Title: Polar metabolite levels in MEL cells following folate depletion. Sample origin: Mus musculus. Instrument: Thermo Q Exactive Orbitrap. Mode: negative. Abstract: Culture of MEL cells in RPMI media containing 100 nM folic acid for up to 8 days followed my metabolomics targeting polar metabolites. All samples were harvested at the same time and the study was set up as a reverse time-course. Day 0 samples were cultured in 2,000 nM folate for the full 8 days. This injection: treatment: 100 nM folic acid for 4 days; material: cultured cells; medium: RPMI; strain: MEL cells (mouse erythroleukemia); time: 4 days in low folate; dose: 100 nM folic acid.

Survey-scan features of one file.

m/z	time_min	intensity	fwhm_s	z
468.068	11.52	4.0e5	16	1
332.022	11.52	3.5e5	16	-
349.055	11.52	3.3e5	21	-
535.086	11.52	2.0e5	19	2
371.540	11.52	1.2e5	16	2
206.968	11.52	1.2e5	14	-
125.900	11.52	1.1e5	28	-
275.089	11.52	1.0e5	12	-
189.005	11.52	5.3e4	42	-
254.044	11.52	4.5e4	12	-
142.999	11.52	4.3e4	44	-
395.084	11.52	3.8e4	12	-
188.021	11.52	3.7e4	49	-
340.942	11.52	3.1e4	9	-
316.045	11.52	2.9e4	9	-
216.929	11.52	2.7e4	12	-
385.064	11.56	4.1e5	33	1
175.017	11.56	1.2e5	14	-
241.013	11.56	9.3e4	14	-
135.945	11.56	8.1e4	72	-
154.948	11.56	7.5e4	49	-
206.031	11.56	5.7e4	37	-
269.249	11.56	5.4e4	162	-
549.133	11.56	5.4e4	14	-
257.968	11.56	4.6e4	26	-
487.202	11.56	4.2e4	26	-
242.962	11.56	4.0e4	28	-
197.007	11.56	3.7e4	21	-
135.083	11.56	3.4e4	14	-
157.051	11.56	3.4e4	16	-
260.126	11.56	3.2e4	9	-
158.010	11.56	2.7e4	28	-
261.073	11.60	2.2e5	12	-
118.999	11.60	2.1e5	9	-
271.058	11.60	1.0e5	14	-
144.031	11.60	5.1e4	14	-
127.040	11.60	4.9e4	49	-
328.060	11.60	3.5e4	28	-
166.015	11.60	3.4e4	9	-
163.062	11.60	3.2e4	37	-
305.053	11.60	3.1e4	21	-
380.049	11.60	3.1e4	19	-
138.971	11.60	2.7e4	12	-
309.082	11.60	2.6e4	9	-
243.063	11.64	8.1e4	12	-
173.958	11.64	6.2e4	56	-
288.132	11.64	4.2e4	12	-
114.937	11.64	4.0e4	33	-
118.051	11.64	3.9e4	35	-
125.036	11.64	3.9e4	42	-
134.865	11.64	3.5e4	19	-
130.015	11.64	3.4e4	21	-
173.046	11.64	3.4e4	16	-
138.942	11.64	3.3e4	14	-
112.936	11.64	3.2e4	35	-
154.960	11.64	3.1e4	9	-
298.915	11.64	2.5e4	9	-
351.058	11.68	4.0e5	26	1
226.997	11.68	1.1e5	26	-
431.101	11.68	1.0e5	14	-
254.016	11.68	7.9e4	30	-
171.067	11.68	7.8e4	67	-
132.868	11.68	5.9e4	28	-
369.058	11.68	5.5e4	26	-
140.966	11.68	5.1e4	30	-
643.121	11.68	4.9e4	14	-
188.940	11.68	4.3e4	26	-
201.136	11.68	4.1e4	16	-
309.173	11.68	3.9e4	35	-
208.935	11.68	3.8e4	14	-
114.952	11.68	3.8e4	28	-
197.958	11.68	3.6e4	35	-
131.072	11.68	3.5e4	54	-
87.045	11.68	3.5e4	9	-
116.929	11.68	3.5e4	21	-
204.914	11.68	3.4e4	12	-
158.945	11.68	3.1e4	21	-
126.020	11.68	3.1e4	35	-
432.085	11.68	3.0e4	14	-
175.102	11.68	2.9e4	21	-
281.152	11.68	2.8e4	12	-
137.941	11.68	2.8e4	21	-
501.218	11.70	5.3e4	23	-
78.959	11.72	2.4e5	7	-
253.003	11.72	1.1e5	33	-
170.997	11.72	9.2e4	49	-
258.922	11.72	9.1e4	40	-
160.950	11.72	7.3e4	74	-
149.010	11.72	6.8e4	14	-
238.021	11.72	4.8e4	26	-
194.906	11.72	4.4e4	23	-
390.983	11.75	3.2e5	33	1
338.068	11.75	1.0e5	21	-
359.044	11.75	9.7e4	33	-
389.986	11.75	8.4e4	30	-
762.101	11.75	5.8e4	16	-
247.058	11.75	4.7e4	9	-
258.540	11.75	4.6e4	12	-
174.955	11.75	4.5e4	47	-
291.467	11.75	4.1e4	14	-
364.987	11.75	3.6e4	19	-
321.056	11.75	3.4e4	12	-
304.080	11.75	2.8e4	12	-
518.087	11.77	6.5e4	13	1
187.025	11.79	1.5e5	19	-
356.977	11.79	1.5e5	30	-
256.978	11.79	1.4e5	16	2
253.477	11.79	1.1e5	16	-
407.987	11.79	1.0e5	16	-
744.089	11.79	1.0e5	21	1
273.483	11.79	8.5e4	14	-
292.461	11.79	7.4e4	12	-
203.057	11.79	6.6e4	23	-
288.085	11.79	6.6e4	19	-
505.964	11.79	6.4e4	9	1
110.036	11.79	5.9e4	21	-
276.933	11.79	4.5e4	26	-
393.050	11.79	4.4e4	44	-
300.048	11.79	4.2e4	14	-
468.960	11.79	4.0e4	23	-
220.179	11.79	3.1e4	19	-
425.999	11.79	3.1e4	12	-
278.873	11.79	2.8e4	9	-
155.072	11.79	2.7e4	26	-
235.122	11.79	2.5e4	12	-
235.171	11.79	2.5e4	12	-
509.935	11.81	9.6e4	13	1
386.018	11.83	4.7e5	14	1
244.471	11.83	3.9e5	14	-
380.545	11.83	2.0e5	16	2
306.051	11.83	8.4e4	19	-
210.034	11.83	7.2e4	42	-
143.035	11.83	7.0e4	19	-
274.058	11.83	6.9e4	16	-
250.948	11.83	4.5e4	33	-
374.998	11.83	4.3e4	12	-
140.036	11.83	4.0e4	49	-
521.941	11.83	3.7e4	12	-
244.953	11.87	5.5e5	14	-
78.959	11.87	5.1e5	12	-
101.025	11.87	4.9e5	42	-
405.074	11.87	2.6e5	14	1
549.549	11.87	1.6e5	14	2
359.003	11.87	1.5e5	16	-
560.543	11.87	6.0e4	9	-
569.554	11.87	5.9e4	12	-
148.965	11.87	5.1e4	16	-
304.062	11.87	4.8e4	14	-
400.909	11.87	4.6e4	9	-
151.052	11.87	3.5e4	28	-
157.051	11.87	2.7e4	16	-
156.937	11.87	2.7e4	9	-
306.068	11.91	3.7e5	14	1
236.024	11.91	2.8e5	12	-
322.931	11.91	2.6e5	12	-
452.084	11.91	2.5e5	14	1
308.073	11.91	1.4e5	16	-
226.943	11.91	9.8e4	16	-
225.538	11.91	9.5e4	14	-
649.099	11.91	8.3e4	16	-
667.069	11.91	5.3e4	14	-
636.135	11.91	5.2e4	14	-
168.013	11.91	4.5e4	16	-
334.959	11.91	4.5e4	12	-
671.081	11.91	4.0e4	12	-
137.025	11.91	4.0e4	35	-
166.015	11.91	3.4e4	19	-
72.993	11.91	3.2e4	19	-
212.003	11.91	3.2e4	12	-
267.036	11.91	3.2e4	14	-
272.090	11.91	3.1e4	12	-
90.028	11.91	3.1e4	26	-
306.571	11.95	4.4e5	16	2
275.089	11.95	3.1e5	14	-
293.535	11.95	2.8e5	14	2
617.156	11.95	2.4e5	12	1
278.999	11.95	1.8e5	37	-
308.979	11.95	1.7e5	33	-
232.925	11.95	1.0e5	54	-
655.114	11.95	1.0e5	14	-
338.006	11.95	9.8e4	30	-
152.535	11.95	7.4e4	21	-
169.099	11.95	5.4e4	54	-
709.126	11.95	4.6e4	14	-
278.003	11.95	4.4e4	26	-
276.074	11.95	3.8e4	9	-
159.067	11.95	3.6e4	30	-
312.009	11.99	3.5e5	33	-
232.010	11.99	1.7e5	26	-
198.955	11.99	1.5e5	431	-
116.983	11.99	9.2e4	54	-
138.988	11.99	6.5e4	33	-
242.465	11.99	5.6e4	12	-
235.027	11.99	4.7e4	28	-
113.036	11.99	4.6e4	63	-
160.026	11.99	3.9e4	19	-
72.970	11.99	3.8e4	51	-
377.014	11.99	3.2e4	14	-
309.081	11.99	3.1e4	12	-
147.067	11.99	2.8e4	19	-
261.073	12.03	4.5e5	16	1
270.940	12.03	2.7e5	9	-
209.976	12.03	2.6e5	12	-
287.954	12.03	2.3e5	12	-
281.016	12.03	1.9e5	12	-
366.928	12.03	1.8e5	12	-
558.040	12.03	1.4e5	12	2
289.950	12.03	1.0e5	9	-
132.995	12.03	1.0e5	12	-
269.943	12.03	7.1e4	12	-
348.918	12.03	6.7e4	9	-
262.954	12.03	5.8e4	12	-
290.947	12.03	5.1e4	9	-
116.929	12.03	3.2e4	9	-
126.020	12.03	3.0e4	12	-
275.018	12.07	4.8e5	14	1
463.968	12.07	1.5e5	16	-
485.937	12.07	6.8e4	9	-
314.947	12.07	6.3e4	9	-
392.925	12.07	3.7e4	9	-
127.052	12.07	3.2e4	42	-
518.959	12.10	4.3e5	13	1
98.967	12.10	1.7e5	12	-
229.047	12.10	1.4e5	16	-
143.108	12.10	1.0e5	488	-
515.923	12.10	9.7e4	10	2
594.929	12.10	8.8e4	9	-
125.900	12.10	8.2e4	23	-
432.952	12.10	7.2e4	12	-
211.972	12.10	7.1e4	12	-
128.968	12.10	6.8e4	12	-
505.461	12.10	5.3e4	10	-
94.978	12.10	4.7e4	33	-
300.951	12.10	4.0e4	9	-
501.462	12.10	2.9e4	9	-
111.020	12.14	4.1e5	16	-
392.905	12.14	3.9e5	16	-
526.913	12.14	3.8e5	16	1
258.976	12.14	2.8e5	16	2
522.942	12.14	2.4e5	16	-
259.951	12.14	2.3e5	14	-
240.978	12.14	2.3e5	14	-
414.973	12.14	1.8e5	19	-
359.990	12.14	1.8e5	16	-
501.936	12.14	1.5e5	9	2
417.023	12.14	1.4e5	14	-
264.953	12.14	1.4e5	26	-
158.926	12.14	1.3e5	14	-
512.922	12.14	1.2e5	12	2
281.973	12.14	1.2e5	14	-
500.961	12.14	1.2e5	9	-
264.943	12.14	1.2e5	12	-
564.954	12.14	1.1e5	16	1
542.929	12.14	1.1e5	9	-
105.936	12.14	1.0e5	227	-
306.999	12.14	1.0e5	12	-
174.938	12.14	9.8e4	16	-
260.967	12.14	9.7e4	14	-
746.920	12.14	9.7e4	9	-
282.954	12.14	9.6e4	9	-
535.884	12.14	9.5e4	12	-
299.956	12.14	9.1e4	14	-
265.468	12.14	8.2e4	14	-
304.983	12.14	7.8e4	12	-
542.889	12.14	7.2e4	14	-
362.052	12.14	6.4e4	12	-
230.459	12.14	6.3e4	14	-
372.985	12.14	6.1e4	12	-
560.890	12.14	5.8e4	9	-
262.947	12.14	5.6e4	14	-
513.920	12.14	4.7e4	7	-
511.945	12.14	4.5e4	9	2
120.743	12.14	4.2e4	14	-
860.914	12.14	3.6e4	9	-
512.944	12.14	3.1e4	9	-
505.433	12.16	2.1e5	10	1
259.023	12.18	4.6e5	16	-
421.961	12.18	4.5e5	14	2
360.972	12.18	4.5e5	16	-
200.994	12.18	2.4e5	14	-
253.463	12.18	1.7e5	14	2
482.999	12.18	1.7e5	9	-
302.967	12.18	1.7e5	14	-
169.493	12.18	1.2e5	19	-
844.935	12.18	1.2e5	14	1
360.959	12.18	1.0e5	14	-
260.862	12.18	8.4e4	9	-
335.990	12.18	8.3e4	14	-
241.012	12.18	7.2e4	19	-
388.936	12.18	7.1e4	14	-
267.439	12.18	6.4e4	12	-
320.978	12.18	5.7e4	9	-
109.041	12.18	5.0e4	58	-
398.957	12.18	4.6e4	19	-
516.921	12.18	4.3e4	10	-
394.903	12.18	4.2e4	14	-
158.922	12.18	4.0e4	12	-
440.943	12.18	3.6e4	14	-
176.936	12.18	3.3e4	12	-
191.027	12.22	4.9e5	23	-
436.957	12.22	4.0e5	14	-
98.956	12.22	3.1e5	12	-
191.009	12.22	3.0e5	21	-
437.926	12.22	2.5e5	16	1
218.459	12.22	1.6e5	16	-
144.980	12.22	1.3e5	14	-
678.990	12.22	1.1e5	9	-
376.937	12.22	1.0e5	14	-
580.931	12.22	7.7e4	12	-
528.912	12.22	6.4e4	12	-
129.092	12.22	6.3e4	144	-
436.942	12.22	5.8e4	23	-
127.898	12.22	5.5e4	64	-
138.981	12.22	4.7e4	16	-
425.004	12.22	4.5e4	12	-
988.908	12.22	3.6e4	9	-
217.017	12.26	4.3e5	16	-
196.924	12.26	3.8e5	12	-
391.034	12.26	3.4e5	12	-
375.039	12.26	3.1e5	16	-
130.023	12.26	2.3e5	16	-
211.002	12.26	1.6e5	16	-
152.918	12.26	1.4e5	12	-
216.020	12.26	1.3e5	16	-
310.958	12.26	1.2e5	7	-
359.955	12.26	1.1e5	9	-
228.967	12.26	1.1e5	14	-
114.996	12.26	1.0e5	14	-
138.971	12.26	1.0e5	19	-
696.964	12.26	9.7e4	12	-
363.036	12.26	9.6e4	12	-
167.992	12.26	9.1e4	12	-
136.940	12.26	8.7e4	12	-
169.000	12.26	8.6e4	16	-
409.045	12.26	7.7e4	7	-
390.038	12.26	7.1e4	9	-
458.939	12.26	5.7e4	12	-
176.917	12.26	5.6e4	9	-
102.020	12.26	5.5e4	21	-
358.961	12.26	5.3e4	9	-
143.072	12.26	4.7e4	242	-
137.025	12.26	4.0e4	96	-
156.067	12.26	3.6e4	165	-
118.942	12.30	3.1e5	14	-
98.967	12.30	1.8e5	135	-
190.933	12.30	1.8e5	26	-
246.978	12.30	1.6e5	14	-
191.005	12.30	1.6e5	12	-
126.989	12.30	1.3e5	19	-
405.017	12.30	9.1e4	12	-
252.982	12.30	8.2e4	16	-
310.969	12.30	8.0e4	12	-
374.043	12.30	8.0e4	12	-
216.910	12.30	7.1e4	9	-
130.999	12.30	6.1e4	16	-
144.067	12.30	5.3e4	57	-
166.023	12.30	5.1e4	383	-
84.022	12.30	2.9e4	14	-
213.002	12.34	2.8e5	16	-
295.997	12.34	1.9e5	16	-
374.968	12.34	8.4e4	21	-
95.006	12.34	6.8e4	7	-
358.056	12.34	5.9e4	14	-
312.950	12.34	3.2e4	12	-
183.996	12.37	2.4e5	16	-
125.900	12.37	8.5e4	14	-
205.036	12.37	7.0e4	14	-
234.984	12.37	3.9e4	9	-
173.082	12.37	3.1e4	35	-
112.936	12.37	2.9e4	9	-
371.976	12.41	3.4e5	33	-
135.030	12.41	2.6e5	52	-
365.038	12.41	8.6e4	19	-
504.440	12.41	6.5e4	8	-
252.970	12.41	5.9e4	14	-
139.052	12.41	3.4e4	9	-
76.992	12.41	2.7e4	9	-
260.475	12.45	3.5e5	14	2
492.963	12.45	1.8e5	12	-
521.958	12.45	1.6e5	16	1
112.012	12.45	1.5e5	21	-
493.454	12.45	1.0e5	16	2
299.465	12.45	9.7e4	9	-
281.481	12.45	9.0e4	14	-
519.924	12.45	8.9e4	8	-
390.983	12.45	8.7e4	68	-
160.950	12.45	6.9e4	320	-
230.530	12.45	6.4e4	14	-
240.486	12.45	6.0e4	16	-
191.050	12.45	5.3e4	9	-
110.036	12.45	4.8e4	14	-
125.025	12.45	4.6e4	89	-
462.068	12.45	4.3e4	9	-
229.967	12.45	4.3e4	9	-
191.041	12.45	3.9e4	12	-
423.982	12.45	3.7e4	9	-
104.036	12.45	3.4e4	144	-
626.056	12.45	3.3e4	9	-
511.938	12.45	3.2e4	9	-
563.970	12.45	2.6e4	9	-
